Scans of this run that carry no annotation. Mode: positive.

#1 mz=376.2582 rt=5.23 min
109.1059 : 0.02
125.0735 : 0.05
126.0571 : 0.03
135.0868 : 0.01
157.1022 : 0.01
163.1233 : 0.01
191.1165 : 0.02
208.1484 : 0.08
209.1298 : 0.35
210.1190 : 0.04
211.1166 : 0.02
218.1281 : 0.13
219.1138 : 0.06
260.1542 : 0.02
274.1927 : 0.03
275.1745 : 0.14
276.1784 : 0.01
292.2011 : 0.39
293.1839 : 0.26
294.1898 : 0.07
302.1856 : 0.48
303.1900 : 0.05
304.1951 : 0.02
358.2540 : 0.03
359.2564 : 0.02
376.2579 : 1.00

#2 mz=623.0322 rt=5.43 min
269.9379 : 0.05
287.9457 : 0.05
289.9423 : 0.06
290.9270 : 0.05
291.9385 : 0.04
329.9579 : 0.04
331.9531 : 0.13
333.9485 : 0.04
351.9588 : 0.09
353.9544 : 0.06
373.9613 : 0.04
393.9698 : 0.23
395.9636 : 0.04
413.9760 : 0.16
415.9712 : 0.14
416.9608 : 0.03
455.9881 : 0.22
457.9839 : 0.09
475.9934 : 0.24
477.9887 : 0.36
478.9880 : 0.05
540.0048 : 1.00
541.0094 : 0.12
558.0162 : 0.33
559.0219 : 0.04
623.0311 : 0.93

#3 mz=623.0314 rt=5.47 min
269.9366 : 0.05
287.9476 : 0.04
289.9413 : 0.06
290.9264 : 0.05
329.9573 : 0.05
331.9545 : 0.12
333.9490 : 0.04
351.9605 : 0.10
353.9545 : 0.06
373.9650 : 0.05
393.9698 : 0.23
395.9643 : 0.04
413.9763 : 0.17
415.9704 : 0.15
455.9868 : 0.21
457.9831 : 0.07
475.9924 : 0.25
477.9886 : 0.44
478.9839 : 0.05
540.0048 : 1.00
541.0090 : 0.12
558.0167 : 0.35
559.0202 : 0.04
623.0312 : 1.00

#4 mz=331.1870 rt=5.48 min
95.0859 : 0.12
98.0662 : 0.04
121.1046 : 0.07
123.0812 : 0.04
123.1177 : 0.04
129.0690 : 0.04
130.0747 : 0.04
142.0777 : 0.05
143.0878 : 0.05
147.1209 : 0.06
149.0960 : 0.09
149.1339 : 0.08
167.0323 : 0.04
168.1355 : 0.04
173.1196 : 0.04
175.0992 : 0.04
175.1192 : 0.04
183.1210 : 0.04
185.1311 : 0.04
187.1131 : 0.05
193.0972 : 0.04
195.1377 : 0.06
199.1137 : 0.04
201.1792 : 0.04
213.1649 : 0.05
215.1783 : 0.04
217.1243 : 0.05
217.1624 : 0.06
219.1483 : 0.04
257.1901 : 0.04
264.1327 : 0.04
279.1268 : 0.05
287.1210 : 0.04
313.1932 : 0.04
329.0997 : 0.04
331.1870 : 1.00

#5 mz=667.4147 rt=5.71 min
166.1010 : 0.12
177.1657 : 0.10
179.1088 : 0.23
189.0930 : 0.08
191.1049 : 0.13
195.0999 : 1.00
196.1078 : 0.15
207.1749 : 0.10
213.1148 : 0.11
215.1662 : 0.07
221.1142 : 0.28
223.0891 : 0.19
224.0983 : 0.12
227.1435 : 0.07
233.1526 : 0.08
237.1122 : 0.10
247.0832 : 0.08
251.1171 : 0.09
263.1256 : 0.08
294.2129 : 0.08
305.1963 : 0.07
315.1801 : 0.08
315.2069 : 0.09
321.1863 : 0.40
331.1844 : 0.11
333.1728 : 0.07
334.2047 : 0.12
337.2351 : 0.09
339.1914 : 0.17
341.2001 : 0.11
345.2049 : 0.08
349.2001 : 0.16
351.2115 : 0.89
352.2105 : 0.21
413.2196 : 0.08
622.0294 : 0.17

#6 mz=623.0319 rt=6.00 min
287.9476 : 0.04
289.9430 : 0.07
329.9566 : 0.04
331.9529 : 0.10
333.9470 : 0.04
351.9599 : 0.08
353.9541 : 0.05
373.9651 : 0.04
393.9688 : 0.26
395.9662 : 0.04
413.9758 : 0.13
415.9710 : 0.14
455.9870 : 0.19
457.9812 : 0.07
475.9939 : 0.22
477.9890 : 0.36
478.9869 : 0.04
540.0050 : 0.97
541.0095 : 0.13
558.0170 : 0.33
559.0227 : 0.04
623.0316 : 1.00

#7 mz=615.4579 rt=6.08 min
301.2113 : 0.12
302.2151 : 0.03
319.2227 : 1.00
320.2261 : 0.20

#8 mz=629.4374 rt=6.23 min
207.1002 : 0.10
247.1307 : 0.12
248.1309 : 0.03
317.2077 : 1.00
318.2101 : 0.26
319.2132 : 0.03
335.2179 : 0.08
351.1820 : 0.06
369.1939 : 0.05

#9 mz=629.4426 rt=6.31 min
95.0894 : 0.05
107.0855 : 0.09
137.0589 : 0.07
138.0240 : 0.05
143.0891 : 0.06
151.1146 : 0.08
163.1087 : 0.06
165.0612 : 0.08
174.1085 : 0.05
189.1627 : 0.07
199.1531 : 0.10
203.1724 : 0.07
207.1781 : 0.21
221.0373 : 0.06
243.1199 : 0.06
247.1327 : 0.12
269.1914 : 0.08
282.2789 : 0.06
289.1874 : 0.07
299.1911 : 0.07
317.2078 : 1.00
318.2072 : 0.32
319.2271 : 0.06
328.2370 : 0.06
329.3234 : 0.06
333.1672 : 0.10
334.1720 : 0.06
335.2129 : 0.11
339.1905 : 0.11
346.2472 : 0.08
351.1838 : 0.15
352.1936 : 0.08
358.2143 : 0.06
369.1994 : 0.07
478.2778 : 0.07
627.3715 : 0.07

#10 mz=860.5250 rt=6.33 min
183.0967 : 0.08
184.0770 : 0.26
215.1409 : 0.10
232.1708 : 0.14
239.0944 : 0.12
256.1292 : 0.56
296.1975 : 0.23
317.2088 : 0.09
355.1977 : 0.64
356.2029 : 0.07
357.2115 : 0.10
381.2525 : 0.36
412.2552 : 0.12
435.2282 : 0.09
440.2507 : 1.00
441.2546 : 0.27
442.2582 : 0.32
443.2685 : 0.08
469.2854 : 0.07
509.3184 : 0.20
541.3422 : 0.10
568.3001 : 0.11
612.4114 : 0.69
613.4152 : 0.19
626.4176 : 0.12
666.4214 : 0.10
667.3759 : 0.49
668.3758 : 0.10
668.4033 : 0.10
669.3712 : 0.09
737.4384 : 0.08
738.4205 : 0.23
739.4327 : 0.09
822.5003 : 0.16
823.4692 : 0.21
824.4867 : 0.08

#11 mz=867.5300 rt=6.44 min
211.1455 : 0.11
229.1549 : 0.06
246.1797 : 0.05
256.1289 : 0.28
296.1970 : 0.33
297.1995 : 0.06
313.1834 : 0.07
355.1968 : 0.72
356.1983 : 0.12
381.2490 : 0.47
382.2506 : 0.16
384.2225 : 0.08
440.2491 : 1.00
441.2533 : 0.26
442.2602 : 0.22
454.2639 : 0.14
509.3042 : 0.19
510.3115 : 0.08
541.3339 : 0.06
568.3102 : 0.20
581.3644 : 0.13
608.4122 : 0.05
612.4125 : 0.13
626.4240 : 1.00
627.4236 : 0.35
666.4257 : 0.12
667.3771 : 0.65
668.3800 : 0.26
669.3896 : 0.11
681.3865 : 0.10
737.4673 : 0.09
738.4152 : 0.23
739.4147 : 0.08
822.5148 : 0.08
823.4690 : 0.25
824.4689 : 0.08

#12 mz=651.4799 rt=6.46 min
166.0972 : 0.09
177.1251 : 0.77
178.1283 : 0.06
195.1011 : 0.13
195.1356 : 0.16
207.1004 : 0.10
221.1143 : 0.04
235.1290 : 0.03
319.2220 : 0.12
320.2267 : 0.04
337.2336 : 1.00
338.2360 : 0.19
339.2403 : 0.02
353.1956 : 0.03
371.2078 : 0.02

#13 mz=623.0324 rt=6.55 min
269.9364 : 0.04
287.9473 : 0.04
289.9437 : 0.08
290.9278 : 0.04
291.9382 : 0.04
311.9445 : 0.04
329.9561 : 0.04
331.9529 : 0.13
333.9493 : 0.04
351.9594 : 0.08
352.9469 : 0.04
353.9544 : 0.05
373.9636 : 0.04
391.9744 : 0.04
393.9699 : 0.21
395.9678 : 0.04
413.9760 : 0.17
415.9711 : 0.16
455.9871 : 0.20
457.9818 : 0.07
475.9935 : 0.26
476.9954 : 0.04
477.9890 : 0.41
478.9864 : 0.05
540.0057 : 1.00
541.0064 : 0.13
558.0162 : 0.34
559.0191 : 0.04
623.0314 : 0.94

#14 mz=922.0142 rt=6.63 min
103.0545 : 0.01
130.1074 : 0.01
145.1052 : 0.01
151.0562 : 0.01
175.1482 : 0.01
183.1487 : 0.01
199.1007 : 0.01
207.1780 : 0.01
211.1583 : 0.01
212.1544 : 0.01
231.1341 : 0.01
242.1524 : 0.01
252.1193 : 0.01
259.0919 : 0.01
294.1302 : 0.01
299.1869 : 0.01
315.1560 : 0.01
319.2247 : 0.01
323.1951 : 0.09
323.2673 : 0.01
324.2007 : 0.02
341.2087 : 0.22
342.2119 : 0.04
355.2354 : 0.01
371.2055 : 0.01
387.7276 : 0.01
445.3613 : 0.02
484.3143 : 0.01
540.2556 : 0.01
565.9715 : 0.01
627.3401 : 0.01
677.9659 : 0.03
767.4434 : 0.01
789.9988 : 0.02
791.0032 : 0.01
922.0153 : 1.00

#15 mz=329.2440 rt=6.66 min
128.0655 : 0.02
145.0642 : 0.06
155.0183 : 0.03
157.0639 : 0.03
171.0818 : 0.13
172.0836 : 0.03
185.1294 : 0.03
187.1124 : 1.00
188.1158 : 0.26
199.1121 : 0.12
200.1118 : 0.04
209.1340 : 0.04
213.1278 : 0.25
214.1300 : 0.03
227.1457 : 0.13
251.1850 : 0.03
269.1955 : 0.04
270.1906 : 0.03
310.3197 : 0.03

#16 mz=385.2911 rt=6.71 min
95.0909 : 0.05
109.1041 : 0.05
128.0622 : 0.05
131.0854 : 0.05
143.0225 : 0.06
149.0944 : 0.07
163.0755 : 0.06
163.1409 : 0.08
170.0847 : 0.05
175.1484 : 0.05
190.0970 : 0.05
199.1544 : 0.06
205.0432 : 0.05
209.1156 : 0.05
211.1443 : 0.05
228.2309 : 0.07
258.2251 : 0.05
269.1905 : 0.05
282.3182 : 0.06
324.3225 : 0.16
324.3745 : 0.06
339.2059 : 0.05
361.1040 : 0.05
382.3911 : 0.06
383.2446 : 0.06
385.2912 : 1.00

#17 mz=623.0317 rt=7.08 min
125.9919 : 0.04
289.9451 : 0.08
290.9300 : 0.04
291.9376 : 0.04
309.9498 : 0.04
331.9530 : 0.10
333.9502 : 0.04
351.9590 : 0.08
353.9565 : 0.05
393.9692 : 0.26
395.9648 : 0.04
413.9760 : 0.14
415.9718 : 0.15
455.9858 : 0.19
457.9821 : 0.07
475.9932 : 0.24
477.9883 : 0.40
478.9885 : 0.06
540.0046 : 1.00
541.0083 : 0.16
558.0164 : 0.33
559.0184 : 0.05
623.0318 : 0.98

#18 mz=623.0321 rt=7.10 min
287.9458 : 0.04
289.9425 : 0.07
309.9522 : 0.04
311.9464 : 0.04
329.9555 : 0.04
331.9541 : 0.09
351.9609 : 0.08
353.9549 : 0.04
391.9759 : 0.04
393.9702 : 0.23
395.9668 : 0.05
413.9780 : 0.13
415.9719 : 0.14
455.9861 : 0.18
457.9813 : 0.07
475.9919 : 0.24
477.9890 : 0.37
540.0048 : 1.00
541.0089 : 0.12
558.0157 : 0.34
623.0319 : 0.97

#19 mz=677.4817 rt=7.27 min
126.0678 : 0.03
133.1010 : 0.05
147.1201 : 0.05
175.1125 : 0.03
177.0886 : 0.03
178.0863 : 0.03
184.0769 : 0.04
187.1458 : 0.03
189.1254 : 0.04
191.1815 : 0.06
195.1021 : 0.04
211.1483 : 0.03
225.1260 : 0.03
252.1636 : 0.03
255.1364 : 0.03
255.2069 : 0.03
267.1205 : 0.03
289.1523 : 0.02
314.1795 : 0.03
321.1727 : 0.03
331.1934 : 0.04
337.1767 : 0.03
355.1816 : 0.03
359.2145 : 0.03
365.1443 : 0.04
369.1947 : 0.03
372.2778 : 0.03
411.2337 : 0.03
411.2901 : 0.03
423.3323 : 0.03
431.2405 : 0.03
457.2440 : 0.04
489.3284 : 0.04
602.3663 : 0.03
675.4449 : 0.03
677.4830 : 1.00

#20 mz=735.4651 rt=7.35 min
184.0754 : 0.47
207.1001 : 0.13
211.0562 : 0.13
221.1150 : 0.18
223.1319 : 0.15
247.1357 : 0.31
263.1223 : 0.32
295.1461 : 0.15
317.2051 : 0.25
323.1433 : 0.18
335.2219 : 0.46
375.1783 : 0.16
391.2432 : 0.22
407.2375 : 0.25
421.2611 : 0.13
423.2333 : 0.22
433.2623 : 0.17
435.2331 : 0.24
445.2576 : 0.22
459.2794 : 0.16
475.2650 : 0.21
485.2819 : 0.28
487.2668 : 1.00
488.2655 : 0.20
501.2846 : 0.57
502.2825 : 0.19
517.3544 : 0.20
557.3443 : 0.20
558.3444 : 0.16
559.2902 : 0.13
573.3797 : 0.24
575.3568 : 0.50
589.3718 : 0.15
613.3756 : 0.21
647.3793 : 0.57
648.3729 : 0.22

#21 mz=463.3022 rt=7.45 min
139.0403 : 0.03
139.1140 : 0.04
151.0693 : 0.05
152.0775 : 0.03
153.0937 : 0.07
159.0803 : 0.03
165.0546 : 0.04
166.0972 : 0.04
173.0936 : 0.04
177.0922 : 0.05
177.1271 : 0.05
178.0958 : 0.09
179.0770 : 0.04
191.1099 : 0.08
205.1201 : 0.05
217.1276 : 0.04
219.1370 : 0.07
221.1248 : 0.04
221.2263 : 0.04
229.1687 : 0.03
233.1571 : 0.06
235.0954 : 0.05
261.1783 : 0.04
263.2481 : 0.04
275.2029 : 0.04
291.1538 : 0.04
303.2277 : 0.20
305.1628 : 0.04
333.2095 : 0.03
337.2209 : 0.04
343.2269 : 0.07
344.2144 : 0.03
403.2423 : 1.00
404.2538 : 0.16
445.2838 : 0.04
463.2981 : 0.05

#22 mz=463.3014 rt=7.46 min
95.0871 : 0.05
97.1052 : 0.04
119.0856 : 0.06
133.0867 : 0.04
133.1051 : 0.04
139.0785 : 0.05
140.0782 : 0.04
147.1209 : 0.04
159.1193 : 0.07
167.0719 : 0.08
173.1353 : 0.05
177.0951 : 0.10
183.0872 : 0.04
183.1100 : 0.04
194.0908 : 0.04
205.1299 : 0.06
216.1441 : 0.04
217.1390 : 0.04
219.1348 : 0.04
235.1311 : 0.04
271.2426 : 0.04
275.2010 : 0.05
289.1384 : 0.04
303.2259 : 0.07
317.2491 : 0.04
319.2238 : 0.04
337.2247 : 0.04
343.2264 : 0.13
345.2697 : 0.04
403.1968 : 0.03
403.2424 : 1.00
404.2452 : 0.23
405.2480 : 0.04
415.3694 : 0.04
417.2639 : 0.04
425.3440 : 0.04

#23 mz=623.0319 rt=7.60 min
125.9934 : 0.06
247.9327 : 0.04
269.9383 : 0.06
274.9326 : 0.03
287.9489 : 0.05
289.9431 : 0.08
290.9268 : 0.05
291.9385 : 0.04
311.9469 : 0.03
329.9566 : 0.04
331.9536 : 0.13
333.9498 : 0.04
351.9593 : 0.09
352.9453 : 0.03
353.9565 : 0.06
373.9645 : 0.06
393.9702 : 0.27
395.9645 : 0.04
413.9775 : 0.16
415.9716 : 0.17
416.9536 : 0.04
455.9865 : 0.22
457.9828 : 0.07
475.9907 : 0.22
477.9899 : 0.41
478.9872 : 0.05
540.0057 : 1.00
541.0096 : 0.12
558.0178 : 0.35
559.0201 : 0.05
623.0311 : 0.88

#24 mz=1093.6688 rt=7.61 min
147.1172 : 0.11
177.1319 : 0.07
181.0806 : 0.09
205.1161 : 0.08
207.0986 : 0.07
227.1313 : 0.08
249.1086 : 0.07
317.1731 : 0.09
333.2099 : 0.13
349.1931 : 0.10
431.2394 : 0.08
449.2486 : 0.08
473.2522 : 0.09
477.2427 : 0.11
487.2637 : 0.10
513.3135 : 0.09
571.3253 : 0.08
585.3360 : 0.07
603.3574 : 0.10
604.3546 : 0.09
629.3600 : 0.07
633.3750 : 0.07
643.3594 : 0.07
667.6450 : 0.11
699.4380 : 0.08
755.4283 : 0.08
757.4756 : 0.07
769.4474 : 0.14
777.4714 : 0.07
784.4642 : 0.08
787.4410 : 0.08
789.4674 : 0.08
933.5623 : 0.12
1005.5682 : 0.09
1091.6475 : 0.15
1093.6643 : 1.00

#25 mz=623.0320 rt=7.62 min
247.9329 : 0.03
248.9808 : 0.03
269.9379 : 0.04
287.9471 : 0.04
289.9411 : 0.05
290.9282 : 0.03
291.9379 : 0.04
311.9490 : 0.03
329.9565 : 0.04
331.9541 : 0.11
351.9604 : 0.09
353.9553 : 0.05
373.9618 : 0.04
391.9747 : 0.04
393.9704 : 0.23
395.9653 : 0.04
413.9757 : 0.15
415.9721 : 0.15
455.9876 : 0.20
457.9849 : 0.07
475.9920 : 0.22
477.9893 : 0.39
478.9913 : 0.04
540.0059 : 1.00
541.0087 : 0.09
558.0167 : 0.38
559.0247 : 0.04
623.0333 : 0.90

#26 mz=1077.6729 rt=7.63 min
147.1212 : 0.07
241.2015 : 0.07
259.1978 : 0.12
301.2126 : 0.07
315.1916 : 0.10
319.1513 : 0.07
333.2006 : 0.09
417.2281 : 0.08
421.2163 : 0.07
437.2589 : 0.07
447.2371 : 0.10
461.2448 : 0.07
477.2442 : 0.08
489.2790 : 0.07
505.2639 : 0.09
531.3251 : 0.08
573.3411 : 0.12
603.3388 : 0.08
627.3324 : 0.08
655.3920 : 0.07
717.4610 : 0.09
739.4436 : 0.08
741.4517 : 0.09
767.4653 : 0.07
769.4547 : 0.07
883.5427 : 0.07
915.5902 : 0.09
917.5659 : 0.13
918.5565 : 0.12
931.5680 : 0.09
989.5832 : 0.10
990.6003 : 0.11
1044.6587 : 0.08
1073.6348 : 0.07
1075.6541 : 0.20
1077.6785 : 1.00

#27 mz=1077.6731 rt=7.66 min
149.1358 : 0.09
333.1993 : 0.07
335.1471 : 0.07
335.2191 : 0.09
461.2532 : 0.09
503.2624 : 0.07
533.3455 : 0.08
545.2947 : 0.07
571.3162 : 0.07
577.3313 : 0.11
585.3280 : 0.07
587.3652 : 0.08
589.3737 : 0.06
613.3521 : 0.07
629.3701 : 0.09
645.3729 : 0.10
699.4459 : 0.09
715.4527 : 0.08
733.4666 : 0.08
755.4774 : 0.07
757.4526 : 0.07
758.4525 : 0.07
771.4763 : 0.09
829.4921 : 0.12
883.5463 : 0.07
915.5765 : 0.08
917.5590 : 0.12
918.5556 : 0.09
918.6028 : 0.07
932.5735 : 0.11
989.5797 : 0.07
990.5794 : 0.09
1043.6538 : 0.11
1073.6281 : 0.07
1075.6611 : 0.19
1077.6757 : 1.00

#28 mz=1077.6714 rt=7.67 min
221.1162 : 0.04
333.2030 : 0.06
461.2491 : 0.05
571.3214 : 0.03
587.3503 : 0.04
589.3379 : 0.06
599.3481 : 0.05
603.3510 : 0.04
627.3541 : 0.05
629.3708 : 0.04
643.3558 : 0.03
645.3596 : 0.04
671.4041 : 0.03
715.4470 : 0.04
739.4559 : 0.03
741.4524 : 0.05
755.4614 : 0.04
757.4558 : 0.04
771.4565 : 0.06
788.4650 : 0.03
829.4730 : 0.04
883.5694 : 0.03
899.5516 : 0.04
915.5735 : 0.06
917.5643 : 0.15
918.5690 : 0.06
931.5794 : 0.08
932.5784 : 0.05
933.5679 : 0.06
934.5591 : 0.03
989.5827 : 0.09
990.5799 : 0.05
1043.6669 : 0.04
1074.6368 : 0.03
1075.6549 : 0.15
1077.6758 : 1.00

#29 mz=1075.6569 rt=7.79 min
201.1658 : 0.14
235.0986 : 0.14
251.1264 : 0.14
333.1975 : 0.19
337.1955 : 0.15
349.1974 : 0.17
433.2185 : 0.13
515.2625 : 0.17
517.2623 : 0.14
517.3448 : 0.14
529.2905 : 0.17
573.3448 : 0.20
585.3470 : 0.16
589.3240 : 0.14
603.3525 : 0.19
627.3459 : 0.24
639.3885 : 0.13
641.3716 : 0.15
643.3508 : 0.16
645.3604 : 0.14
647.3793 : 0.16
699.4448 : 0.14
715.4366 : 0.17
755.4388 : 0.20
769.4517 : 0.25
770.4661 : 0.19
771.4550 : 0.17
773.4677 : 0.13
915.5479 : 0.27
916.5495 : 0.22
917.5671 : 0.21
930.5513 : 0.17
989.5826 : 0.30
990.6130 : 0.14
1073.6383 : 0.36
1075.6666 : 1.00

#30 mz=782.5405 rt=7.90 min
113.0260 : 0.04
119.0849 : 0.03
151.0723 : 0.06
184.0736 : 1.00
185.0429 : 0.09
201.0364 : 0.54
202.0440 : 0.12
203.0518 : 0.30
204.0562 : 0.06
207.0634 : 0.06
221.0758 : 0.06
312.1193 : 0.17
313.1253 : 0.13
320.2556 : 0.36
321.2568 : 0.08
326.3754 : 0.05
330.1504 : 0.13
390.2959 : 0.29
391.3033 : 0.04
404.2625 : 0.03
404.3140 : 0.23
405.3133 : 0.06
420.3044 : 0.04
554.3329 : 0.12
555.3292 : 0.04
568.3543 : 0.05
582.3656 : 0.12
583.3642 : 0.17
584.3776 : 0.04
586.4806 : 0.05
600.3799 : 0.03
612.3693 : 0.14
613.3743 : 0.05
764.5316 : 0.05
765.5267 : 0.07
782.5414 : 0.47

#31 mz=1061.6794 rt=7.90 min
119.0900 : 0.13
121.1047 : 0.16
181.0477 : 0.16
207.0973 : 0.13
277.1418 : 0.12
437.2479 : 0.13
555.3176 : 0.15
557.3366 : 0.19
599.3529 : 0.18
601.3376 : 0.16
603.3401 : 0.14
605.3519 : 0.14
615.3668 : 0.17
619.3485 : 0.14
627.4683 : 0.13
687.4261 : 0.12
733.4742 : 0.13
741.4563 : 0.23
743.4190 : 0.14
743.4778 : 0.12
755.4652 : 0.16
757.4472 : 0.17
771.4938 : 0.13
801.4745 : 0.15
813.4679 : 0.13
813.5001 : 0.16
869.5814 : 0.13
901.5661 : 0.28
902.5655 : 0.21
939.5798 : 0.14
973.5851 : 0.21
975.6234 : 0.14
1057.6334 : 0.20
1058.6531 : 0.17
1059.6592 : 0.18
1061.6895 : 1.00

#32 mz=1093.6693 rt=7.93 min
249.1089 : 0.13
265.1382 : 0.19
333.2042 : 0.19
377.1847 : 0.19
393.2271 : 0.13
405.2286 : 0.13
417.2269 : 0.16
445.2578 : 0.13
447.2401 : 0.13
448.2439 : 0.13
449.2477 : 0.21
461.2489 : 0.20
501.2819 : 0.13
503.2592 : 0.13
543.3234 : 0.15
588.3585 : 0.17
589.3350 : 0.15
599.3563 : 0.14
603.3452 : 0.13
613.3637 : 0.14
615.3528 : 0.25
629.3569 : 0.14
655.3456 : 0.13
666.6399 : 0.13
667.6481 : 0.13
683.3726 : 0.18
715.4305 : 0.16
755.4612 : 0.14
799.4797 : 0.15
801.4644 : 0.13
919.5427 : 0.13
921.5602 : 0.25
922.5508 : 0.18
978.5972 : 0.13
1091.6624 : 0.29
1093.6752 : 1.00

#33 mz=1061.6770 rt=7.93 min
293.1343 : 0.11
317.2076 : 0.16
333.2033 : 0.10
351.2209 : 0.14
445.2548 : 0.11
449.2544 : 0.13
529.3237 : 0.13
571.3624 : 0.15
615.3400 : 0.11
629.3615 : 0.13
630.3787 : 0.11
633.3576 : 0.11
685.4213 : 0.12
701.4410 : 0.11
715.4363 : 0.13
739.4490 : 0.14
741.4515 : 0.11
755.4751 : 0.16
757.4434 : 0.11
784.4867 : 0.12
883.5542 : 0.11
889.5905 : 0.11
899.5798 : 0.12
901.5664 : 0.29
902.5674 : 0.13
915.5845 : 0.16
971.5932 : 0.10
973.5818 : 0.18
974.6089 : 0.11
975.6114 : 0.10
1027.6495 : 0.13
1057.6276 : 0.11
1058.6387 : 0.15
1058.6948 : 0.12
1059.6562 : 0.27
1061.6777 : 1.00

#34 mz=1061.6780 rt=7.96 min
181.0470 : 0.22
265.1420 : 0.19
389.2309 : 0.16
431.2433 : 0.16
435.2338 : 0.15
461.2499 : 0.16
547.3044 : 0.15
569.3396 : 0.15
587.3598 : 0.14
613.3259 : 0.14
615.3508 : 0.15
629.3720 : 0.18
643.3774 : 0.21
644.3860 : 0.14
657.3564 : 0.18
697.4287 : 0.21
699.4521 : 0.15
713.3927 : 0.15
713.4439 : 0.16
717.4492 : 0.18
729.4600 : 0.17
741.4573 : 0.16
755.4716 : 0.17
756.4819 : 0.16
783.4840 : 0.16
811.4990 : 0.16
881.5811 : 0.15
899.5380 : 0.15
899.5872 : 0.20
901.5562 : 0.38
902.5797 : 0.16
903.5889 : 0.15
973.5883 : 0.23
975.6017 : 0.18
1059.6547 : 0.59
1061.6776 : 1.00

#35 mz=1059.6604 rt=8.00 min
145.1004 : 0.29
207.0976 : 0.35
221.1263 : 0.28
349.1987 : 0.27
365.1893 : 0.27
389.2278 : 0.27
519.3479 : 0.29
531.3110 : 0.29
573.3370 : 0.38
589.3338 : 0.35
601.3248 : 0.26
601.3676 : 0.26
603.3561 : 0.33
641.3607 : 0.27
671.3958 : 0.31
723.4197 : 0.28
725.4390 : 0.34
737.4539 : 0.28
739.4568 : 0.29
741.4302 : 0.37
741.4711 : 0.28
744.4742 : 0.26
755.4609 : 0.30
757.4524 : 0.27
785.4849 : 0.26
793.4949 : 0.27
813.4768 : 0.35
814.5125 : 0.31
855.5324 : 0.34
883.5256 : 0.32
901.5705 : 0.63
902.5806 : 0.44
971.5728 : 0.42
972.6057 : 0.31
1013.6397 : 0.35
1059.6648 : 1.00

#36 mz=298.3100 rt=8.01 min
102.0555 : 0.02
102.0958 : 0.06
107.0877 : 0.02
109.1056 : 0.04
111.1193 : 0.02
113.1003 : 0.02
114.0963 : 0.02
135.0675 : 0.02
139.1505 : 0.02
145.1035 : 0.03
155.0894 : 0.02
157.1017 : 0.02
158.1559 : 0.02
173.1323 : 0.02
175.1213 : 0.02
185.0972 : 0.02
213.1084 : 0.02
217.0312 : 0.02
221.2224 : 0.02
246.2249 : 0.02
256.2617 : 0.02
280.3026 : 0.03
281.2514 : 0.02
298.3091 : 1.00

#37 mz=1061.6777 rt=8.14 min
333.2046 : 0.14
335.2169 : 0.08
461.2475 : 0.07
571.3553 : 0.08
599.3574 : 0.07
603.3501 : 0.07
615.3584 : 0.07
629.3654 : 0.12
630.3773 : 0.08
641.3625 : 0.08
683.4564 : 0.09
699.4498 : 0.08
715.4415 : 0.11
717.4556 : 0.08
729.4515 : 0.07
731.4664 : 0.07
741.4570 : 0.08
743.4643 : 0.08
749.4485 : 0.07
753.4499 : 0.07
755.4751 : 0.08
813.4769 : 0.16
814.4845 : 0.07
843.5553 : 0.13
867.5612 : 0.07
885.4946 : 0.07
889.5704 : 0.07
901.5676 : 0.13
939.5834 : 0.08
955.5789 : 0.10
973.5880 : 0.68
974.5903 : 0.42
975.6016 : 0.14
1043.6705 : 0.09
1059.6558 : 0.08
1061.6758 : 1.00

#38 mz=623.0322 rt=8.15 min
269.9386 : 0.04
289.9415 : 0.08
290.9295 : 0.05
291.9380 : 0.04
309.9510 : 0.04
329.9561 : 0.04
331.9529 : 0.14
333.9484 : 0.05
351.9586 : 0.09
353.9556 : 0.04
373.9615 : 0.04
391.9746 : 0.04
393.9706 : 0.23
395.9668 : 0.04
413.9757 : 0.13
415.9714 : 0.13
455.9874 : 0.19
457.9815 : 0.08
475.9930 : 0.25
477.9888 : 0.41
478.9859 : 0.05
540.0053 : 1.00
541.0087 : 0.12
558.0175 : 0.34
559.0188 : 0.05
623.0315 : 0.99

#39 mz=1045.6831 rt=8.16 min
121.1023 : 0.12
277.2172 : 0.20
333.2070 : 0.21
335.2168 : 0.16
351.2177 : 0.11
389.2280 : 0.14
462.2458 : 0.11
573.3387 : 0.13
615.3541 : 0.15
683.4539 : 0.14
684.4606 : 0.12
685.4026 : 0.16
697.4252 : 0.13
699.4202 : 0.11
699.4854 : 0.12
701.4603 : 0.15
727.4655 : 0.15
741.4480 : 0.14
755.4592 : 0.14
795.5114 : 0.13
797.4755 : 0.24
798.4928 : 0.12
811.5049 : 0.15
812.4944 : 0.16
827.5760 : 0.12
868.5557 : 0.11
883.5364 : 0.12
885.5671 : 0.17
886.5655 : 0.11
887.5769 : 0.15
939.5770 : 0.15
957.6000 : 0.92
958.5971 : 0.52
959.6108 : 0.13
1043.6796 : 0.21
1045.6855 : 1.00

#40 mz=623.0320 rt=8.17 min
125.9941 : 0.04
269.9350 : 0.04
287.9456 : 0.04
289.9439 : 0.08
329.9568 : 0.04
331.9532 : 0.12
333.9492 : 0.03
351.9588 : 0.08
353.9541 : 0.05
371.9672 : 0.03
373.9640 : 0.04
393.9698 : 0.25
395.9655 : 0.05
413.9756 : 0.13
415.9723 : 0.16
416.9577 : 0.04
455.9863 : 0.20
457.9805 : 0.06
475.9935 : 0.22
477.9891 : 0.41
478.9897 : 0.04
540.0054 : 1.00
541.0087 : 0.13
558.0173 : 0.32
559.0212 : 0.04
623.0313 : 0.95

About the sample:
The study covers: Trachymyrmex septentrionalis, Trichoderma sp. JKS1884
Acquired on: maXis
Treatment: Trichoderma sp. JKS1884
Time: day 0
Material: fungus garden
Extract: dichloromethane:methanol 2:1
Title: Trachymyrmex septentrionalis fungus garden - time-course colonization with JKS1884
